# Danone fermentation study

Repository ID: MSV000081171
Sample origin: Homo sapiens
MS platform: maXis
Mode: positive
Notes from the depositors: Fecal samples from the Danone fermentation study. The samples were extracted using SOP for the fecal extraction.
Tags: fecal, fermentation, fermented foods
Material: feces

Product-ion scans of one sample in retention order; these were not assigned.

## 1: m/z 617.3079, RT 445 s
125.0586(15), 167.0677(38), 179.0664(77), 259.0366(35), 266.8836(19), 269.1351(83), 270.1369(15), 280.2543(28), 315.0979(82), 333.1057(22), 389.1665(38), 488.1590(17), 561.2437(23), 562.2474(34), 599.4165(25), 613.4328(29), 613.9194(50), 614.3990(20), 614.4358(40), 615.4525(58), 615.7478(15), 617.3050(999)

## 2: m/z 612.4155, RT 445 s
87.0410(37), 89.0245(45), 175.1347(118), 177.0287(39), 179.0644(47), 186.1262(125), 195.1450(37), 273.1942(46), 275.2542(43), 313.1990(39), 315.0942(41), 595.3276(193), 596.3309(56), 601.4202(62), 601.9341(81), 609.3531(77), 609.4203(81), 609.6202(40), 609.9321(83), 610.3378(129), 610.4249(38), 612.4152(999)

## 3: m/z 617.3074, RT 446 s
87.0430(32), 115.0727(20), 119.0840(20), 177.0331(20), 231.0402(22), 259.0341(40), 269.1378(69), 315.0928(84), 316.1014(43), 331.0895(21), 337.1078(30), 401.2869(39), 487.1626(21), 497.2648(25), 543.2327(33), 561.2392(25), 598.3459(21), 613.4349(42), 614.4080(33), 614.4415(42), 615.4467(58), 617.3060(999)

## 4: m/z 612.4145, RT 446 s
81.0322(31), 117.0900(88), 125.0915(38), 167.0710(33), 215.1473(42), 296.2918(36), 302.7119(30), 315.0942(38), 351.7500(32), 361.1760(53), 389.1728(35), 595.3263(115), 599.4504(34), 601.4420(57), 609.3300(98), 609.4116(85), 609.6113(34), 609.9166(35), 610.3292(57), 610.4197(55), 610.4762(57), 612.4161(999)

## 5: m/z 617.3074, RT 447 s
161.1427(27), 167.0692(54), 213.0781(36), 259.0340(100), 269.1378(81), 271.1068(32), 275.0371(56), 315.1007(135), 316.1067(30), 331.0875(34), 389.1738(50), 487.1695(41), 561.2802(28), 562.2817(29), 597.4231(32), 599.4709(30), 613.9144(59), 614.4166(77), 615.3504(43), 615.4272(68), 615.4644(116), 617.3065(999)

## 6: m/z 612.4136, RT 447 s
115.0783(58), 163.0523(62), 180.9904(52), 186.1373(50), 215.1485(92), 244.1671(99), 265.1237(46), 269.1390(68), 317.1711(64), 331.2307(41), 389.2533(58), 418.2379(43), 505.1981(38), 595.3061(49), 608.8707(91), 609.3284(103), 609.3827(73), 609.4227(99), 609.9388(50), 610.3116(50), 610.3879(62), 612.4174(999)

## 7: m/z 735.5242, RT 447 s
121.1025(71), 124.0952(49), 195.1024(74), 227.1225(59), 308.0674(70), 337.1074(109), 437.2160(50), 538.4393(56), 557.4554(92), 574.4575(62), 603.4089(59), 701.5100(71), 716.4849(53), 729.9703(97), 731.4329(65), 731.6010(50), 732.4504(167), 732.5278(68), 733.4108(70), 733.4603(123), 733.5475(86), 735.5191(999)

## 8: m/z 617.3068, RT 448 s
179.0702(42), 195.0641(28), 221.1271(30), 259.0369(75), 269.1342(66), 275.0267(45), 315.1067(64), 317.1747(31), 331.0941(50), 333.1102(39), 397.2393(28), 401.2901(36), 487.1748(32), 523.3057(31), 543.2260(39), 561.2454(51), 562.2421(30), 613.4180(32), 615.3120(27), 615.3938(32), 615.4401(119), 617.3066(999)

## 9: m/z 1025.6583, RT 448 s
99.0751(52), 143.0844(88), 149.0625(85), 279.1443(52), 315.9314(53), 403.2735(52), 479.0227(52), 495.3064(62), 495.3696(64), 499.3661(87), 551.3220(367), 552.3168(221), 617.2967(60), 618.3093(55), 647.4738(57), 979.6645(64), 1021.6851(66), 1021.7080(95), 1022.6761(59), 1022.7335(66), 1023.6918(55), 1025.6602(999)

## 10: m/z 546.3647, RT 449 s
151.0772(155), 169.0486(120), 177.0546(467), 179.0709(283), 207.0656(183), 223.0609(679), 251.0555(999), 252.0577(135), 269.0657(410), 279.1198(82), 280.1263(91), 297.1328(104), 307.1217(95), 325.1302(445), 326.1346(124), 337.1038(89), 381.1897(815), 382.1935(217), 399.2000(102), 455.2628(324), 477.2529(139), 543.3815(151)

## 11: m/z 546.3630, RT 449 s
177.0556(434), 179.0684(129), 195.0670(118), 205.0519(122), 207.0643(153), 223.0615(723), 224.0643(95), 241.0703(78), 251.0562(999), 252.0550(123), 269.0656(249), 270.0676(81), 279.1244(104), 307.1164(170), 325.1293(466), 381.1908(883), 382.2014(211), 455.2682(518), 456.2617(103), 477.2490(124), 543.3920(118), 544.3900(77)

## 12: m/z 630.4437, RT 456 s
81.0313(137), 99.0789(190), 117.0903(999), 118.0966(193), 175.1348(639), 186.1263(546), 197.1229(156), 205.1531(137), 215.1458(233), 233.1766(343), 244.1634(313), 305.1471(156), 319.1955(143), 423.3476(160), 467.2307(170), 505.7950(133), 560.3689(180), 561.3647(170), 619.3823(216), 619.8953(306), 627.4493(363), 628.4396(140)

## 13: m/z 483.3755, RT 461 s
97.1028(19), 100.1163(25), 117.0941(16), 124.1127(16), 125.0917(51), 129.0908(20), 168.1004(20), 171.1034(38), 175.1279(16), 199.1343(24), 228.1311(24), 245.2217(16), 261.1459(16), 268.9386(29), 270.1488(18), 283.1707(17), 305.2799(17), 315.2730(16), 343.2727(19), 412.1786(23), 481.3600(491), 483.3783(999)

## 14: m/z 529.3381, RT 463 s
151.0750(205), 153.0172(92), 171.0319(111), 171.0998(104), 195.0678(161), 223.0613(223), 225.0758(92), 227.1267(188), 245.1350(241), 251.0556(999), 252.0561(171), 269.0645(634), 270.0728(86), 283.1598(99), 325.1284(464), 326.1296(136), 339.2893(289), 353.1964(114), 381.1910(237), 509.3848(126), 510.3948(145), 527.3406(124)

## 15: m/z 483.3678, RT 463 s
93.0672(49), 120.0604(41), 123.1228(46), 142.9732(43), 153.0891(70), 160.1131(39), 187.0369(44), 227.1294(61), 265.2235(39), 272.3321(49), 311.2735(43), 355.2552(67), 375.2063(43), 388.7114(40), 391.3266(47), 398.4834(50), 427.3143(51), 467.4049(47), 472.2817(43), 481.2944(97), 481.3644(689), 483.3745(999)

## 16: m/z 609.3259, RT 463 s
83.0853(60), 97.1004(65), 173.1316(101), 188.1073(65), 211.0115(53), 219.2149(57), 228.1791(51), 260.1252(82), 283.2644(53), 311.0477(55), 331.2230(67), 357.2779(53), 497.2108(74), 553.2603(120), 567.4116(55), 593.0232(57), 597.8922(103), 598.3996(81), 606.3872(87), 607.3738(123), 607.4186(127), 609.3238(999)

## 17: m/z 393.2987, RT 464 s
81.0692(56), 97.0992(61), 123.1163(52), 137.1282(54), 145.1022(81), 158.1043(56), 160.1182(56), 161.0075(83), 211.1461(70), 212.0865(63), 214.0771(54), 253.1943(58), 285.2511(49), 305.2503(85), 315.3047(61), 337.1048(94), 338.2824(58), 353.8185(61), 359.1624(61), 391.1558(92), 391.1907(83), 393.2968(999)

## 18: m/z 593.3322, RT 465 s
101.0591(36), 115.0758(50), 165.1322(38), 213.1263(54), 271.2050(39), 297.2496(56), 310.3160(46), 311.3104(58), 337.1103(47), 411.3724(34), 413.3847(29), 421.3611(30), 537.2669(121), 538.2816(49), 557.4493(34), 573.4384(54), 575.4697(30), 590.4464(33), 591.3284(62), 591.3853(77), 591.4609(84), 593.3300(999)

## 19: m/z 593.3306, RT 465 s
101.0607(97), 117.0923(44), 189.1624(57), 199.1483(44), 213.1242(43), 279.2358(45), 310.3088(44), 439.2379(41), 463.1944(47), 514.2368(41), 531.9144(40), 537.2518(57), 537.3010(51), 574.4634(51), 575.4688(57), 582.3754(56), 590.4125(78), 590.9236(43), 591.3304(258), 591.3865(160), 591.4677(83), 593.3364(999)

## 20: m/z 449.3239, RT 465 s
79.0534(34), 115.0759(40), 135.1144(39), 159.1139(41), 163.1510(46), 173.1314(41), 177.1333(47), 259.2114(33), 303.2320(39), 304.2233(33), 339.3014(33), 376.2766(37), 386.4258(49), 393.3049(33), 414.3496(33), 430.4151(36), 431.3519(47), 446.2324(64), 446.2918(52), 447.3025(59), 447.3460(89), 449.3248(999)

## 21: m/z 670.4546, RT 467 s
81.0315(62), 99.0795(38), 117.0919(88), 186.1415(38), 215.1450(32), 233.1716(43), 244.1698(44), 267.1694(28), 273.1816(49), 291.2195(45), 325.2006(49), 331.2301(29), 365.1356(69), 447.2936(39), 545.3782(34), 621.4035(26), 667.4601(68), 667.5147(197), 667.9833(92), 668.3848(46), 668.5016(119), 670.4568(999)

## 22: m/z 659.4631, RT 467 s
81.0313(114), 99.0799(215), 101.0944(223), 117.0906(999), 118.0920(248), 125.0960(145), 149.0533(117), 157.1032(218), 175.1347(413), 186.1234(595), 215.1490(494), 233.1723(357), 244.1654(427), 273.1897(299), 291.2244(181), 331.2082(126), 356.2915(114), 365.2356(148), 389.2559(167), 448.3166(142), 657.4185(181), 657.4598(212)

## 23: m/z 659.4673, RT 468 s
81.0306(193), 99.0818(197), 115.0750(148), 117.0915(999), 157.1041(360), 175.1334(345), 186.1230(516), 213.1800(116), 215.1430(408), 233.1791(288), 244.1697(199), 273.1873(339), 291.2167(118), 293.2120(116), 302.2083(177), 389.2493(138), 505.3331(128), 623.4583(171), 643.4548(156), 657.4200(199), 657.4731(162), 659.4636(158)

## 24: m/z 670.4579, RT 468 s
81.0296(28), 115.0752(43), 117.0891(65), 149.0588(27), 175.1346(72), 186.1250(93), 233.1704(27), 244.1658(65), 273.1880(50), 279.2314(29), 349.2600(25), 365.1353(51), 371.2511(23), 447.3015(26), 503.3465(26), 659.4720(44), 661.4515(46), 667.4423(43), 667.5131(142), 667.9813(29), 668.4767(115), 670.4569(999)

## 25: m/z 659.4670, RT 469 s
81.0320(243), 99.0777(475), 101.0950(165), 117.0908(999), 157.1210(141), 175.1326(460), 176.1354(157), 186.1223(987), 215.1458(667), 233.1747(460), 234.1804(153), 235.1578(117), 244.1675(419), 273.1872(313), 299.7340(205), 303.2107(115), 349.2583(208), 371.2445(155), 389.2558(210), 447.3011(143), 505.3389(190), 657.4623(164)

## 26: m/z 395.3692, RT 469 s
81.0728(158), 85.1008(207), 106.0736(91), 123.1179(133), 131.0830(190), 133.1053(205), 145.1007(128), 147.1201(111), 157.0994(195), 159.1162(153), 161.1306(81), 163.1491(106), 173.1368(180), 175.1462(91), 182.1062(84), 195.1213(81), 203.1835(136), 213.1658(116), 297.2599(109), 299.1895(101), 393.3337(123), 395.3712(999)

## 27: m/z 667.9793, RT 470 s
81.0303(179), 117.0901(223), 164.9298(161), 175.1317(271), 186.1251(494), 215.1392(223), 233.1746(179), 244.1693(240), 273.1859(618), 291.2189(199), 311.2970(227), 331.2352(381), 365.1324(271), 505.3310(182), 563.3830(213), 621.4268(275), 651.4585(192), 659.4661(172), 665.4329(999), 665.5122(281), 666.4433(398), 667.9824(460)

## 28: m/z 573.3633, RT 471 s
137.0240(29), 165.0193(255), 167.0335(43), 171.1142(30), 183.0295(120), 193.0145(58), 211.0240(160), 212.0358(34), 239.0209(111), 257.0298(999), 258.0353(73), 275.0313(33), 279.2365(35), 280.2404(46), 313.0894(204), 369.1577(141), 387.1641(33), 443.2302(99), 499.2929(107), 500.2938(52), 571.3445(39), 571.4114(36)

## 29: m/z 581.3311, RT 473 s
145.1067(34), 165.1313(41), 195.0943(44), 197.1264(39), 202.0432(32), 205.0916(33), 213.1657(32), 225.1006(109), 227.1162(35), 229.1438(39), 241.1187(42), 241.2017(40), 264.2900(32), 271.1440(115), 285.1263(49), 286.1381(80), 299.1383(999), 300.1503(45), 507.2589(33), 509.2871(35), 565.4147(43), 581.3348(239)

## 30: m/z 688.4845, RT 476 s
81.0308(201), 117.0906(546), 129.9044(216), 175.1333(551), 186.1254(999), 219.0315(201), 233.1662(232), 273.1940(422), 291.2209(196), 292.0488(201), 302.7178(191), 326.1860(185), 349.1918(247), 365.1281(196), 387.2383(201), 479.2620(304), 480.2254(216), 487.3226(371), 497.2697(247), 528.4469(191), 685.4885(566), 686.4813(257)

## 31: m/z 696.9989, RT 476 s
99.0818(439), 117.0930(349), 138.0526(422), 140.9167(382), 175.1339(828), 186.0760(804), 186.1217(560), 187.1096(341), 204.0901(658), 244.1642(674), 264.2703(999), 265.2751(406), 291.2077(495), 459.3178(512), 533.3543(341), 688.9810(341), 693.4951(463), 693.5251(894), 694.3721(382), 694.4642(414), 694.6476(333), 695.4920(414)

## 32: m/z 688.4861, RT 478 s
99.0816(366), 117.0908(999), 157.1032(245), 169.0117(290), 175.1330(856), 186.1222(548), 197.0145(176), 215.1485(431), 233.1809(438), 244.1666(623), 255.1546(251), 273.1842(353), 321.1307(157), 389.2523(320), 479.2623(401), 497.2704(215), 505.3292(245), 633.2996(163), 685.4481(242), 686.4561(199), 686.4927(245), 688.4855(232)

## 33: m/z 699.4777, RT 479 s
87.0427(21), 117.0924(112), 157.1238(22), 175.1334(61), 176.1379(21), 186.1215(32), 229.0239(17), 244.1679(32), 331.2094(22), 371.2378(16), 389.2564(20), 401.2305(20), 447.2952(27), 505.3286(40), 561.2786(18), 620.6785(17), 688.4854(19), 696.5126(18), 696.9932(58), 697.4988(120), 697.5908(18), 699.4791(999)

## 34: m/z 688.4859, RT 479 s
87.0452(173), 99.0797(128), 117.0901(999), 159.1408(119), 175.1339(371), 186.1251(401), 215.1451(273), 233.1760(260), 244.1651(268), 251.1845(116), 291.2199(125), 302.2080(165), 313.2006(224), 360.2401(111), 389.2592(125), 429.2740(116), 447.2874(262), 498.2806(114), 563.3814(126), 621.4205(128), 685.4860(174), 688.4937(196)

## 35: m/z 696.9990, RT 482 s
99.0807(536), 115.0767(261), 117.0890(896), 175.1339(666), 233.1739(297), 244.1658(599), 273.1828(410), 302.2127(625), 311.2954(801), 331.2310(329), 371.2398(419), 447.3059(410), 505.3479(441), 563.3878(279), 621.4156(378), 681.5145(283), 688.4903(283), 688.9811(396), 693.5403(257), 694.4815(297), 694.5289(603), 696.9993(999)

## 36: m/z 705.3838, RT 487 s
233.1759(32), 305.0828(35), 361.1671(46), 365.1384(116), 366.1403(32), 384.3318(60), 391.1442(41), 401.2298(36), 401.3552(47), 447.2014(45), 476.2395(57), 649.3192(81), 665.6041(52), 666.5906(43), 687.4758(33), 701.4923(36), 702.4557(58), 702.5374(37), 702.6306(34), 703.4318(96), 703.5372(84), 705.3875(999)

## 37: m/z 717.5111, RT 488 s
99.0792(247), 101.0970(283), 117.0913(999), 145.0997(241), 157.1222(271), 175.1293(788), 184.8949(265), 215.1465(608), 227.1254(349), 244.1695(770), 255.1577(301), 331.2449(283), 337.1046(355), 433.2169(253), 447.2920(355), 507.3650(259), 697.5822(265), 713.9868(337), 714.4966(247), 715.4730(331), 715.5349(608), 717.5171(698)

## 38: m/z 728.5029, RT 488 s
101.0714(50), 103.0379(54), 107.0473(36), 117.0908(146), 157.1093(38), 175.1333(41), 195.1555(49), 215.1459(94), 229.0881(39), 291.2141(66), 296.3306(34), 429.2989(34), 717.2941(36), 724.4160(35), 724.4886(39), 724.6097(72), 724.9686(44), 725.4011(45), 725.4851(88), 726.0271(308), 726.5227(181), 728.4981(999)

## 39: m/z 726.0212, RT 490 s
99.0805(153), 117.0902(594), 175.1322(330), 186.1273(189), 215.1519(187), 233.1720(235), 244.1724(158), 273.1873(194), 389.2503(262), 521.2773(189), 621.3312(172), 621.4197(218), 667.3318(204), 722.4951(192), 723.3936(999), 723.4797(405), 723.5456(230), 723.5941(233), 724.0482(165), 724.3961(635), 724.4650(720), 726.0204(926)

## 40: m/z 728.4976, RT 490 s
81.0311(38), 101.0982(22), 117.0922(47), 175.1338(53), 215.1453(46), 233.1744(24), 244.1651(20), 273.1877(45), 302.2030(20), 360.2512(22), 389.2484(28), 447.2956(26), 505.3349(28), 717.5245(41), 724.4009(32), 724.4771(31), 724.9807(27), 725.4493(25), 725.5532(23), 726.0121(91), 726.5200(127), 728.4977(999)

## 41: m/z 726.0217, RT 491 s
115.0764(212), 117.0918(403), 157.1237(178), 175.1336(322), 233.1759(191), 273.1881(247), 349.2609(137), 389.2435(149), 447.2918(146), 505.3387(157), 563.3757(153), 593.3200(173), 621.4258(164), 717.9959(182), 718.5132(205), 722.4984(182), 723.3944(464), 723.4798(178), 723.5675(140), 724.3942(362), 724.4713(579), 726.0220(999)

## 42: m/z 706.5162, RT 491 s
87.0423(212), 99.0847(191), 108.0851(180), 115.0719(223), 117.0907(999), 137.1050(197), 157.1208(189), 159.1406(193), 166.1275(202), 175.1340(867), 177.0182(184), 204.1552(485), 233.1728(940), 262.1964(499), 365.1322(381), 483.3526(191), 651.3292(336), 703.4811(193), 703.5320(323), 703.6298(438), 704.5456(184), 704.6457(167)

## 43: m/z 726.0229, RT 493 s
117.0903(330), 175.1322(182), 215.1454(179), 233.1706(137), 244.1691(216), 270.7085(122), 273.1879(117), 331.2198(120), 389.2527(136), 447.2976(191), 555.2081(102), 563.3774(101), 622.4196(113), 667.3366(197), 679.4582(121), 717.5184(160), 717.9943(95), 723.3962(999), 723.4891(92), 724.3984(743), 724.4704(393), 726.0200(356)

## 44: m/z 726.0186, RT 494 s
99.0794(131), 101.0714(127), 117.0924(138), 175.1347(185), 186.1255(195), 233.1750(225), 244.1621(103), 273.1863(142), 302.2182(103), 447.2966(178), 505.3336(164), 563.3722(122), 621.4278(113), 667.3337(137), 679.4564(118), 717.5157(173), 718.0029(104), 722.4926(112), 723.3928(999), 724.3998(528), 724.4706(424), 726.0176(448)

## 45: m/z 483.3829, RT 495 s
113.1359(33), 117.0889(20), 121.0980(22), 173.0656(24), 177.1204(23), 200.0941(21), 211.1292(56), 213.2040(33), 233.1607(24), 235.1560(27), 261.1850(21), 269.2280(20), 297.2265(23), 313.2564(30), 319.8395(26), 373.2945(21), 453.3222(49), 463.3580(31), 479.3588(21), 481.2798(37), 481.3728(132), 483.3803(999)

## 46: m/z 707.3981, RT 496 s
87.0443(25), 99.0783(45), 108.0843(24), 115.0743(21), 117.0903(24), 175.1308(38), 233.1792(22), 291.2131(28), 333.0392(29), 365.1370(65), 577.2589(16), 613.3607(18), 631.3546(15), 633.3230(16), 651.3223(44), 652.3357(21), 653.3456(16), 703.9796(15), 704.4796(15), 705.4475(35), 705.5194(21), 707.3998(999)

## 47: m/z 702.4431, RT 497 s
87.0436(379), 108.0874(363), 117.0905(711), 175.1308(337), 177.0187(716), 179.0376(347), 221.0120(347), 223.0295(379), 249.0024(726), 251.0190(443), 295.0134(374), 313.0180(385), 315.0268(449), 425.1429(721), 481.2105(427), 555.2716(406), 611.3410(630), 612.3361(385), 613.3561(465), 651.3343(331), 699.4955(572), 702.4508(999)

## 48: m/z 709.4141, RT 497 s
115.0765(13), 117.0928(15), 146.1165(12), 204.1540(11), 233.1727(13), 297.0302(22), 337.1043(29), 365.1338(51), 523.2107(24), 551.2848(18), 577.2681(14), 579.2735(29), 597.2779(17), 651.3339(23), 653.3487(60), 654.3589(27), 705.4902(13), 706.4528(23), 706.9699(14), 707.3981(304), 707.4783(42), 709.4132(999)

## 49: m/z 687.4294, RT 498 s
177.0168(258), 179.0336(250), 205.0128(256), 207.0299(249), 223.0242(264), 225.0391(498), 249.0035(334), 251.0191(346), 267.0142(143), 269.0278(231), 279.0180(124), 295.0060(144), 297.0257(999), 298.0256(293), 315.0350(781), 371.1017(255), 427.1595(715), 483.2213(392), 484.2237(184), 497.3829(124), 611.3412(139), 613.3571(420)

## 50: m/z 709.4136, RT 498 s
117.0914(12), 157.1241(9), 337.1003(8), 365.1422(22), 476.2058(9), 505.2776(15), 523.2232(12), 551.2852(7), 577.2578(19), 579.2787(37), 580.2768(7), 597.2866(8), 651.2369(8), 651.3310(30), 652.3475(8), 653.3506(41), 654.3508(18), 707.3186(21), 707.3984(352), 707.4875(21), 709.4149(999)

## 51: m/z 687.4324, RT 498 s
177.0190(305), 179.0344(556), 205.0121(132), 207.0302(245), 221.0106(137), 223.0237(215), 225.0432(420), 227.1297(162), 249.0030(196), 251.0182(415), 269.0346(107), 297.0231(999), 298.0264(172), 315.0338(777), 371.1007(342), 425.1439(109), 427.1584(466), 428.1638(227), 483.2213(442), 557.2982(135), 613.3577(355), 614.3610(120)

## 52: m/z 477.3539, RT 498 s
81.0710(25), 119.0775(25), 136.1186(25), 209.0879(30), 249.0646(25), 302.2618(27), 306.1467(28), 361.1920(72), 362.1907(105), 363.1821(41), 364.1977(61), 418.2578(129), 419.2618(37), 435.3325(25), 456.7492(34), 460.3758(25), 461.3350(27), 474.3215(71), 475.2962(33), 475.3380(65), 475.8144(25), 477.3547(999)

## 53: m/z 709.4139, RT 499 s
87.0456(9), 117.0918(35), 223.0259(11), 258.1612(10), 298.0325(11), 315.0252(10), 365.1347(41), 449.2085(11), 505.2813(19), 551.2893(12), 577.2579(17), 579.2839(23), 597.2965(16), 605.3293(11), 607.3438(15), 651.3309(39), 653.3427(48), 654.3572(20), 707.2624(12), 707.3986(315), 707.4870(19), 709.4130(999)

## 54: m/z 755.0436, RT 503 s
117.0901(299), 175.1333(418), 186.1223(102), 233.1766(206), 244.1672(189), 273.1673(101), 273.1920(224), 302.2079(176), 313.1986(112), 389.2480(134), 444.8479(124), 447.2954(192), 505.3405(150), 563.3755(185), 564.3769(99), 621.4172(214), 679.4636(212), 737.5042(102), 746.5339(129), 747.0316(157), 747.5279(160), 755.0397(999)

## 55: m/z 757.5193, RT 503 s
99.0803(19), 117.0906(44), 175.1336(32), 186.1212(16), 215.1427(16), 233.1782(28), 244.1668(27), 273.1879(42), 302.2134(17), 331.2290(16), 331.7333(21), 389.2582(18), 447.2932(18), 505.3397(32), 563.3745(19), 621.4130(17), 746.5253(24), 747.5267(15), 754.5154(31), 755.0441(150), 755.5444(142), 757.5209(999)

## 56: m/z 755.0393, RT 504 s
101.0982(150), 117.0907(242), 175.1314(180), 186.1237(207), 215.1444(175), 233.1736(223), 244.1656(162), 273.1865(213), 302.2084(109), 360.2536(116), 389.2549(245), 447.2934(255), 505.3339(221), 561.3710(129), 563.3840(165), 621.4196(228), 679.4549(149), 737.5002(172), 746.5344(152), 752.5697(157), 753.5226(113), 755.0426(999)

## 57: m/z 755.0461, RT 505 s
115.0767(257), 117.0899(362), 175.1349(287), 215.1514(129), 233.1745(294), 273.1834(275), 302.2065(163), 313.1953(141), 389.2497(390), 447.2903(264), 503.3295(221), 563.3800(214), 619.4186(124), 621.4243(168), 737.4980(138), 738.5155(123), 746.5460(164), 747.0204(129), 751.4258(285), 752.4411(209), 752.5275(143), 755.0391(999)

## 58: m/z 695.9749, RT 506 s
87.0430(999), 101.0694(315), 119.0911(97), 120.0938(79), 175.1304(104), 200.1253(163), 203.1299(132), 215.1256(88), 215.1723(84), 255.1753(110), 312.3086(82), 345.7449(101), 415.2463(117), 680.5327(88), 692.4650(139), 692.5043(84), 693.3390(79), 693.4454(99), 693.5263(606), 694.0029(157), 694.4705(190), 695.9745(538)

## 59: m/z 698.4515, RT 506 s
87.0449(220), 101.0693(44), 117.0892(26), 175.1325(34), 200.1177(33), 203.1247(35), 211.1003(35), 229.1455(68), 263.2373(50), 275.2016(31), 359.2050(29), 540.4737(48), 640.4531(27), 675.4641(42), 675.9590(45), 677.4440(37), 694.5269(31), 695.5307(129), 695.9747(297), 696.4800(232), 696.6499(28), 698.4508(999)

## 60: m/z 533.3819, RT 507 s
120.0129(10), 121.1023(10), 133.0990(9), 147.0421(20), 163.1445(9), 207.1005(15), 217.1964(14), 239.1427(9), 277.2181(10), 282.2813(11), 317.2167(12), 337.0996(11), 396.8316(11), 407.3083(17), 463.0145(11), 495.3925(12), 519.4340(11), 530.8542(17), 531.1628(12), 531.3803(66), 531.4812(25), 533.3806(999)

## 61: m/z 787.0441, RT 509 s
95.0851(34), 117.0894(109), 175.1470(33), 215.1481(43), 244.1688(43), 365.1407(34), 389.2461(50), 477.3518(40), 505.3374(62), 617.4912(36), 619.4895(41), 680.4594(52), 783.4924(52), 783.5381(60), 783.5853(48), 783.6068(52), 784.0625(169), 784.4089(36), 784.5621(207), 785.0631(122), 785.4941(44), 787.0413(999)

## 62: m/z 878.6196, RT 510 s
252.2669(240), 253.2746(59), 264.2676(793), 265.2706(141), 282.2770(131), 451.3571(999), 452.3558(271), 469.3627(222), 470.3745(68), 507.4924(67), 518.4919(198), 519.4968(94), 520.5140(103), 533.3836(171), 534.3888(135), 536.5027(801), 537.5046(209), 554.5203(137), 555.5159(101), 860.6053(228), 861.6003(87), 878.6154(86)

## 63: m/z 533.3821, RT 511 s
107.0919(7), 173.1009(9), 173.1602(6), 174.0667(6), 205.1272(6), 219.0964(7), 261.1030(6), 282.2818(26), 283.2861(11), 307.3074(7), 325.2195(8), 331.2077(7), 331.2408(7), 407.3194(6), 408.3535(7), 431.6573(9), 461.0131(9), 499.4269(8), 530.3889(10), 530.8375(10), 531.3751(52), 533.3830(999)
